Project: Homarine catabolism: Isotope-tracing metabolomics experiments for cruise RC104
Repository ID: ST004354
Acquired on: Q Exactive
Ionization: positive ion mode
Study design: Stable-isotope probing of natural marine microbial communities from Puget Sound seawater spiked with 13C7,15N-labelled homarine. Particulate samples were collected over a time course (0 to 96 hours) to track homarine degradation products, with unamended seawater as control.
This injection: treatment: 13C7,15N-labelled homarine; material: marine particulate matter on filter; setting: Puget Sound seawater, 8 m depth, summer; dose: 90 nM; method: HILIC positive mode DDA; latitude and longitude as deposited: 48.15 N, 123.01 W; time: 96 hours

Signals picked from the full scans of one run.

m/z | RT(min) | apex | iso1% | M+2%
169.0970 | 8.50 | 8.1e3 | - | -
174.1235 | 8.50 | 8.1e3 | - | -
147.9730 | 8.53 | 1.4e4 | - | -
95.0492 | 8.53 | 1.2e4 | - | -
303.1658 | 8.53 | 9.1e3 | - | -
186.1123 | 8.53 | 8.6e3 | - | -
301.1389 | 8.55 | 6.0e4 | 19 | -
128.0706 | 8.55 | 3.4e4 | - | -
187.0364 | 8.55 | 1.4e4 | - | -
165.9237 | 8.55 | 9.8e3 | - | -
126.0546 | 8.55 | 9.3e3 | - | -
179.1621 | 8.55 | 9.1e3 | - | -
204.1051 | 8.55 | 8.8e3 | - | -
106.0528 | 8.57 | 2.7e4 | - | -
113.0477 | 8.57 | 2.4e4 | - | -
288.8615 | 8.57 | 1.1e4 | - | -
224.1643 | 8.57 | 8.8e3 | - | -
149.0937 | 8.57 | 7.8e3 | - | -
94.5459 | 8.59 | 4.3e4 | - | -
266.0743 | 8.59 | 3.3e4 | - | -
159.0762 | 8.59 | 2.1e4 | - | -
172.1329 | 8.59 | 1.1e4 | - | -
213.0940 | 8.59 | 8.5e3 | - | -
102.0916 | 8.62 | 3.8e4 | - | -
100.0396 | 8.62 | 3.2e4 | - | -
283.9061 | 8.62 | 2.3e4 | - | -
317.1338 | 8.62 | 2.2e4 | - | -
229.9777 | 8.62 | 1.9e4 | - | -
285.9040 | 8.62 | 1.8e4 | - | -
160.1079 | 8.62 | 1.7e4 | - | -
142.6395 | 8.62 | 1.5e4 | - | -
143.5250 | 8.62 | 1.2e4 | - | -
312.8874 | 8.62 | 1.1e4 | - | -
94.0529 | 8.62 | 9.5e3 | - | -
228.9837 | 8.62 | 9.0e3 | - | -
151.0963 | 8.62 | 8.6e3 | - | -
607.7406 | 8.62 | 8.6e3 | - | -
82.0656 | 8.62 | 7.8e3 | - | -
222.0969 | 8.64 | 6.3e4 | - | -
241.9596 | 8.64 | 3.1e4 | - | -
185.0919 | 8.64 | 2.4e4 | - | -
114.9867 | 8.64 | 1.8e4 | - | -
216.0977 | 8.64 | 1.8e4 | - | -
165.0638 | 8.64 | 1.6e4 | - | -
310.8894 | 8.64 | 1.5e4 | - | -
397.7562 | 8.64 | 1.4e4 | - | -
229.1988 | 8.64 | 8.6e3 | - | -
324.0586 | 8.67 | 4.0e4 | - | -
186.0759 | 8.67 | 3.4e4 | - | -
116.9846 | 8.67 | 1.7e4 | - | -
281.9081 | 8.67 | 1.4e4 | - | -
215.0880 | 8.67 | 1.3e4 | - | -
399.7542 | 8.67 | 1.2e4 | - | -
605.7430 | 8.67 | 1.1e4 | - | -
126.0774 | 8.67 | 8.2e3 | - | -
299.8835 | 8.69 | 1.1e4 | - | -
154.0860 | 8.69 | 1.1e4 | - | -
123.0488 | 8.69 | 1.1e4 | - | -
95.0859 | 8.69 | 1.0e4 | - | -
99.0920 | 8.69 | 8.0e3 | - | -
425.0123 | 8.71 | 1.4e4 | - | -
245.0895 | 8.71 | 1.2e4 | - | -
248.9902 | 8.71 | 1.1e4 | - | -
167.9216 | 8.71 | 1.0e4 | - | -
187.1262 | 8.71 | 9.3e3 | - | -
200.1280 | 8.73 | 1.2e4 | - | -
384.3579 | 8.73 | 7.7e3 | - | -
176.0915 | 8.75 | 6.5e4 | - | -
140.0374 | 8.75 | 3.9e4 | - | -
243.9577 | 8.75 | 2.9e4 | - | -
206.1385 | 8.75 | 1.7e4 | - | -
159.1571 | 8.75 | 1.7e4 | - | -
307.0320 | 8.75 | 1.4e4 | - | -
113.0478 | 8.75 | 1.4e4 | - | -
213.0942 | 8.75 | 1.3e4 | - | -
195.1215 | 8.75 | 1.2e4 | - | -
167.1228 | 8.75 | 1.1e4 | - | -
238.1282 | 8.75 | 8.9e3 | - | -
383.3990 | 8.78 | 3.9e4 | - | -
159.0650 | 8.78 | 1.4e4 | - | -
190.0124 | 8.78 | 1.1e4 | - | -
221.0839 | 8.79 | 5.7e4 | - | -
198.9741 | 8.79 | 3.1e4 | - | -
105.0679 | 8.79 | 2.2e4 | - | -
189.1595 | 8.79 | 1.7e4 | - | -
256.1652 | 8.79 | 1.5e4 | - | -
83.0558 | 8.79 | 1.3e4 | - | -
90.0554 | 8.79 | 1.1e4 | - | -
153.0505 | 8.79 | 1.1e4 | - | -
172.1523 | 8.79 | 9.4e3 | - | -
143.0501 | 8.79 | 8.1e3 | - | -
172.1159 | 8.82 | 6.3e4 | - | -
163.1093 | 8.82 | 3.6e4 | - | -
170.1174 | 8.82 | 2.1e4 | - | -
146.0923 | 8.82 | 1.5e4 | - | -
157.0283 | 8.82 | 1.4e4 | - | -
226.9857 | 8.82 | 8.9e3 | - | -
152.0364 | 8.82 | 7.7e3 | - | -
228.1955 | 8.84 | 5.0e4 | - | -
220.1178 | 8.84 | 4.1e4 | - | -
167.0675 | 8.84 | 3.1e4 | - | -
313.1428 | 8.84 | 1.2e4 | - | -
137.9837 | 8.84 | 1.0e4 | - | -
126.0549 | 8.84 | 1.0e4 | - | -
290.8592 | 8.84 | 8.8e3 | - | -
196.0368 | 8.86 | 5.2e4 | - | -
111.0393 | 8.86 | 2.7e4 | - | -
116.1071 | 8.86 | 1.5e4 | - | -
112.0871 | 8.86 | 1.2e4 | - | -
244.1288 | 8.86 | 8.6e3 | - | -
135.0300 | 8.88 | 6.3e4 | - | -
294.2019 | 8.88 | 5.0e4 | - | -
240.1563 | 8.88 | 3.3e4 | - | -
213.1265 | 8.88 | 2.7e4 | - | -
224.0561 | 8.88 | 2.5e4 | - | -
226.1071 | 8.88 | 2.3e4 | - | -
60.0581 | 8.88 | 2.1e4 | - | -
216.0799 | 8.88 | 1.8e4 | - | -
235.2128 | 8.88 | 1.8e4 | - | -
182.0783 | 8.88 | 1.7e4 | - | -
226.9828 | 8.88 | 1.5e4 | - | -
199.1802 | 8.88 | 1.4e4 | - | -
279.1586 | 8.88 | 1.4e4 | - | -
261.1263 | 8.88 | 1.4e4 | - | -
261.1488 | 8.88 | 1.2e4 | - | -
127.0866 | 8.88 | 1.2e4 | - | -
157.0145 | 8.88 | 9.8e3 | - | -
89.0795 | 8.88 | 9.5e3 | - | -
228.2067 | 8.88 | 9.2e3 | - | -
220.1694 | 8.88 | 9.0e3 | - | -
202.9312 | 8.88 | 8.9e3 | - | -
153.0406 | 8.91 | 4.8e4 | - | -
262.1453 | 8.91 | 4.0e4 | - | -
179.0847 | 8.91 | 3.5e4 | - | -
110.0351 | 8.91 | 2.5e4 | - | -
339.1259 | 8.91 | 1.9e4 | - | -
166.0709 | 8.91 | 1.7e4 | - | -
218.0187 | 8.91 | 1.6e4 | - | -
121.1019 | 8.91 | 1.5e4 | - | -
258.1307 | 8.91 | 1.5e4 | - | -
255.1195 | 8.91 | 1.1e4 | - | -
145.0987 | 8.91 | 1.1e4 | - | -
173.0401 | 8.91 | 9.6e3 | - | -
336.3255 | 8.91 | 9.4e3 | - | -
77.0425 | 8.91 | 8.5e3 | - | -
183.1602 | 8.91 | 8.1e3 | - | -
183.0623 | 8.92 | 2.1e4 | - | -
131.1178 | 8.92 | 1.8e4 | - | -
198.1118 | 8.92 | 1.5e4 | - | -
202.1071 | 8.92 | 1.4e4 | - | -
272.0890 | 8.92 | 1.2e4 | - | -
200.9333 | 8.92 | 1.2e4 | - | -
62.0192 | 8.92 | 1.1e4 | - | -
310.1393 | 8.92 | 1.1e4 | - | -
114.0551 | 8.92 | 9.3e3 | - | -
198.0758 | 8.92 | 8.7e3 | - | -
61.0113 | 8.92 | 8.2e3 | - | -
200.9802 | 8.95 | 6.2e4 | - | -
222.1333 | 8.95 | 3.7e4 | - | -
156.0135 | 8.95 | 3.3e4 | - | -
238.0931 | 8.95 | 2.8e4 | - | -
244.1176 | 8.95 | 2.4e4 | - | -
217.0197 | 8.95 | 2.4e4 | - | -
312.1912 | 8.95 | 2.3e4 | - | -
195.0877 | 8.95 | 2.0e4 | - | -
278.0451 | 8.95 | 1.7e4 | - | -
232.9874 | 8.95 | 1.4e4 | - | -
91.0421 | 8.95 | 1.4e4 | - | -
384.3578 | 8.95 | 1.0e4 | - | -
355.3676 | 8.95 | 9.3e3 | - | -
123.0206 | 8.95 | 9.0e3 | - | -
186.0421 | 8.97 | 1.5e4 | - | -
136.0214 | 8.97 | 1.2e4 | - | -
191.0694 | 8.97 | 1.1e4 | - | -
106.0085 | 8.97 | 9.3e3 | - | -
165.0578 | 8.99 | 6.3e4 | - | -
277.0161 | 8.99 | 2.3e4 | - | -
187.1439 | 8.99 | 1.9e4 | - | -
289.1754 | 8.99 | 1.8e4 | - | -
120.6880 | 8.99 | 1.5e4 | - | -
121.3771 | 8.99 | 1.5e4 | - | -
216.9540 | 8.99 | 1.4e4 | - | -
222.1121 | 8.99 | 1.1e4 | - | -
196.0248 | 8.99 | 9.7e3 | - | -
192.1746 | 8.99 | 9.5e3 | - | -
130.0498 | 9.01 | 4.4e4 | - | -
258.1080 | 9.01 | 3.3e4 | - | -
156.9905 | 9.01 | 2.8e4 | - | -
186.9536 | 9.01 | 1.9e4 | - | -
95.0495 | 9.01 | 1.7e4 | - | -
370.1547 | 9.01 | 1.3e4 | - | -
222.1085 | 9.01 | 1.2e4 | - | -
163.0326 | 9.01 | 1.1e4 | - | -
294.1808 | 9.01 | 9.4e3 | - | -
121.0565 | 9.01 | 8.9e3 | - | -
176.1281 | 9.01 | 7.8e3 | - | -
178.9982 | 9.03 | 5.2e4 | - | -
171.0762 | 9.03 | 2.9e4 | - | -
129.1022 | 9.03 | 2.6e4 | - | -
322.1867 | 9.03 | 1.6e4 | - | -
303.1658 | 9.03 | 1.3e4 | - | -
88.1125 | 9.03 | 9.1e3 | - | -
202.0742 | 9.03 | 9.0e3 | - | -
184.0442 | 9.06 | 1.7e4 | - | -
263.0361 | 9.06 | 1.7e4 | - | -
134.0963 | 9.06 | 9.9e3 | - | -
179.0537 | 9.06 | 9.7e3 | - | -
198.0983 | 9.06 | 9.4e3 | - | -
99.0920 | 9.06 | 8.3e3 | - | -
333.1651 | 9.08 | 2.2e4 | - | -
275.0906 | 9.08 | 9.3e3 | - | -
94.0529 | 9.08 | 8.4e3 | - | -
84.0579 | 9.10 | 2.8e4 | - | -
318.1116 | 9.10 | 1.6e4 | - | -
188.1643 | 9.10 | 1.2e4 | - | -
423.0143 | 9.12 | 1.2e4 | - | -
215.0885 | 9.12 | 1.1e4 | - | -
199.0374 | 9.15 | 2.9e4 | - | -
116.0021 | 9.15 | 1.2e4 | - | -
84.0812 | 9.17 | 3.0e4 | - | -
198.0793 | 9.17 | 1.3e4 | - | -
164.0915 | 9.17 | 1.3e4 | - | -
312.9998 | 9.17 | 1.1e4 | - | -
316.9647 | 9.17 | 1.0e4 | - | -
137.9837 | 9.17 | 9.1e3 | - | -
147.9730 | 9.17 | 8.9e3 | - | -
182.0235 | 9.19 | 4.1e4 | - | -
197.0394 | 9.19 | 3.3e4 | - | -
168.0654 | 9.19 | 2.7e4 | - | -
323.9180 | 9.19 | 1.0e4 | - | -
318.9626 | 9.19 | 1.0e4 | - | -
436.3414 | 9.19 | 9.3e3 | - | -
140.0211 | 9.22 | 2.7e4 | - | -
184.9557 | 9.22 | 1.9e4 | - | -
156.0783 | 9.22 | 1.8e4 | - | -
154.1337 | 9.24 | 3.9e4 | - | -
181.0306 | 9.27 | 2.8e4 | - | -
414.1612 | 9.27 | 2.6e4 | - | -
143.0106 | 9.27 | 1.4e4 | - | -
255.0204 | 9.27 | 1.0e4 | - | -
416.2632 | 9.27 | 8.2e3 | - | -
215.0879 | 9.27 | 8.0e3 | - | -
262.0393 | 9.29 | 1.2e4 | - | -
183.0283 | 9.29 | 1.0e4 | - | -
213.0930 | 9.29 | 9.9e3 | - | -
286.2121 | 9.31 | 1.5e4 | - | -
332.1922 | 9.31 | 1.4e4 | - | -
110.0840 | 9.31 | 1.4e4 | - | -
436.1433 | 9.31 | 1.2e4 | - | -
119.0833 | 9.33 | 4.1e4 | - | -
109.0762 | 9.33 | 2.0e4 | - | -
274.1644 | 9.33 | 1.7e4 | - | -
224.0946 | 9.33 | 1.3e4 | - | -
220.0121 | 9.33 | 1.3e4 | - | -
396.3943 | 9.33 | 9.4e3 | - | -
95.0493 | 9.36 | 1.5e4 | - | -
203.0064 | 9.36 | 1.3e4 | - | -
156.0784 | 9.38 | 4.2e4 | - | -
74.0606 | 9.38 | 1.4e4 | - | -
116.0920 | 9.38 | 1.3e4 | - | -
181.0475 | 9.38 | 9.0e3 | - | -
288.2026 | 9.40 | 5.4e4 | 16 | -
82.0142 | 9.40 | 4.1e4 | - | -
215.1056 | 9.40 | 2.8e4 | - | -
184.1079 | 9.40 | 1.8e4 | - | -
246.1332 | 9.40 | 1.1e4 | - | -
153.0900 | 9.40 | 1.0e4 | - | -
174.1234 | 9.40 | 9.5e3 | - | -
219.1336 | 9.40 | 9.2e3 | - | -
212.0738 | 9.40 | 9.2e3 | - | -
332.9884 | 9.43 | 2.6e4 | - | -
100.0246 | 9.43 | 2.1e4 | - | -
275.0098 | 9.43 | 1.6e4 | - | -
213.0944 | 9.43 | 1.5e4 | - | -
138.9733 | 9.43 | 1.3e4 | - | -
159.1208 | 9.43 | 1.3e4 | - | -
352.0211 | 9.43 | 1.2e4 | - | -
215.0880 | 9.43 | 1.1e4 | - | -
201.0868 | 9.43 | 7.9e3 | - | -
260.1965 | 9.45 | 2.8e4 | - | -
257.1526 | 9.47 | 6.4e4 | - | -
339.3445 | 9.47 | 2.7e4 | - | -
95.0494 | 9.47 | 2.0e4 | - | -
145.0970 | 9.47 | 1.9e4 | - | -
140.9970 | 9.47 | 1.3e4 | - | -
89.0795 | 9.47 | 1.1e4 | - | -
115.7478 | 9.50 | 4.0e4 | - | -
116.3947 | 9.50 | 3.7e4 | - | -
114.0551 | 9.50 | 3.3e4 | - | -
71.0628 | 9.50 | 2.1e4 | - | -
231.1336 | 9.50 | 2.0e4 | - | -
126.0412 | 9.50 | 1.4e4 | - | -
237.9588 | 9.50 | 1.4e4 | - | -
270.1478 | 9.50 | 1.4e4 | - | -
157.0145 | 9.50 | 1.3e4 | - | -
295.1284 | 9.50 | 9.8e3 | - | -
216.0951 | 9.50 | 9.6e3 | - | -
259.0325 | 9.52 | 5.3e4 | - | -
215.0428 | 9.52 | 2.4e4 | - | -
220.0928 | 9.52 | 2.3e4 | - | -
121.0874 | 9.52 | 2.3e4 | - | -
68.0501 | 9.52 | 2.2e4 | - | -
176.1279 | 9.52 | 1.7e4 | - | -
196.0966 | 9.52 | 1.7e4 | - | -
147.1207 | 9.52 | 1.5e4 | - | -
260.9902 | 9.52 | 1.3e4 | - | -
294.0486 | 9.52 | 1.1e4 | - | -
173.1283 | 9.52 | 9.5e3 | - | -
207.0683 | 9.52 | 7.7e3 | - | -
218.1132 | 9.54 | 3.4e4 | - | -
327.1579 | 9.54 | 2.9e4 | - | -
157.0970 | 9.54 | 2.4e4 | - | -
188.0915 | 9.54 | 2.0e4 | - | -
263.1598 | 9.54 | 1.5e4 | - | -
258.9924 | 9.54 | 1.5e4 | - | -
127.0502 | 9.54 | 1.5e4 | - | -
329.1524 | 9.54 | 1.4e4 | - | -
131.0814 | 9.54 | 1.3e4 | - | -
256.2631 | 9.54 | 1.3e4 | - | -
161.1282 | 9.54 | 1.1e4 | - | -
261.0301 | 9.54 | 1.0e4 | - | -
115.7489 | 9.54 | 9.9e3 | - | -
182.1174 | 9.54 | 9.6e3 | - | -
216.0949 | 9.54 | 9.4e3 | - | -
392.2869 | 9.54 | 9.2e3 | - | -
95.0859 | 9.54 | 8.3e3 | - | -
227.1135 | 9.54 | 8.0e3 | - | -
270.0733 | 9.57 | 3.5e4 | - | -
116.3950 | 9.57 | 2.6e4 | - | -
294.0612 | 9.57 | 2.1e4 | - | -
98.0604 | 9.57 | 2.1e4 | - | -
122.0844 | 9.57 | 2.0e4 | - | -
116.0494 | 9.57 | 1.7e4 | - | -
116.0865 | 9.57 | 1.4e4 | - | -
285.1109 | 9.57 | 1.4e4 | - | -
285.0955 | 9.57 | 1.4e4 | - | -
345.2238 | 9.57 | 1.2e4 | - | -
361.2439 | 9.57 | 1.2e4 | - | -
115.9540 | 9.57 | 1.0e4 | - | -
304.1861 | 9.57 | 9.9e3 | - | -
116.1870 | 9.57 | 8.6e3 | - | -
116.0477 | 9.59 | 2.4e4 | - | -
329.0570 | 9.59 | 1.6e4 | - | -
116.0945 | 9.59 | 1.4e4 | - | -
173.0401 | 9.59 | 1.2e4 | - | -
300.0589 | 9.59 | 9.6e3 | - | -
146.0922 | 9.61 | 4.1e4 | - | -
215.1056 | 9.61 | 4.0e4 | - | -
234.1333 | 9.61 | 2.6e4 | - | -
262.1393 | 9.61 | 2.1e4 | - | -
156.1018 | 9.61 | 2.0e4 | - | -
193.1334 | 9.61 | 8.0e3 | - | -
203.1023 | 9.63 | 8.8e3 | - | -
802.9623 | 9.63 | 8.7e3 | - | -
194.0477 | 9.63 | 8.1e3 | - | -
244.1289 | 9.66 | 9.1e3 | - | -
200.9619 | 9.66 | 8.3e3 | - | -
239.9565 | 9.68 | 1.7e4 | - | -
143.0674 | 9.68 | 1.4e4 | - | -
167.0493 | 9.68 | 1.3e4 | - | -
80.9484 | 9.68 | 1.0e4 | - | -
84.0578 | 9.71 | 2.8e4 | - | -
215.0887 | 9.71 | 1.2e4 | - | -
94.0529 | 9.71 | 1.1e4 | - | -
184.1330 | 9.71 | 1.1e4 | - | -
133.0630 | 9.71 | 1.0e4 | - | -
133.0988 | 9.72 | 3.6e4 | - | -
186.1122 | 9.72 | 1.6e4 | - | -
247.1002 | 9.75 | 1.4e4 | - | -
172.1329 | 9.75 | 1.2e4 | - | -
203.1388 | 9.75 | 1.1e4 | - | -
152.0737 | 9.75 | 9.5e3 | - | -
303.1544 | 9.77 | 4.5e4 | - | -
182.0939 | 9.77 | 1.9e4 | - | -
295.1283 | 9.77 | 1.1e4 | - | -
220.9927 | 9.77 | 8.4e3 | - | -
206.0843 | 9.79 | 1.4e4 | - | -
187.0745 | 9.79 | 1.0e4 | - | -
383.9966 | 9.82 | 1.2e4 | - | -
132.4953 | 9.82 | 8.9e3 | - | -
188.1279 | 9.82 | 7.8e3 | - | -
165.0544 | 9.84 | 4.4e4 | - | -
174.0428 | 9.84 | 4.1e4 | - | -
189.1231 | 9.84 | 2.4e4 | - | -
114.9866 | 9.84 | 1.7e4 | - | -
147.0438 | 9.84 | 1.2e4 | - | -
216.0957 | 9.84 | 1.1e4 | - | -
375.2342 | 9.84 | 1.0e4 | - | -
185.0333 | 9.84 | 1.0e4 | - | -
116.9845 | 9.86 | 1.6e4 | - | -
194.0446 | 9.86 | 1.1e4 | - | -
343.0049 | 9.86 | 8.8e3 | - | -
765.0037 | 9.86 | 8.3e3 | - | -
759.0129 | 9.88 | 6.5e4 | - | -
761.0098 | 9.88 | 4.7e4 | - | -
763.0067 | 9.88 | 2.4e4 | - | -
215.0886 | 9.88 | 1.2e4 | - | -
104.1072 | 9.88 | 1.2e4 | - | -
186.1849 | 9.88 | 9.0e3 | - | -
90.0554 | 9.88 | 8.9e3 | - | -
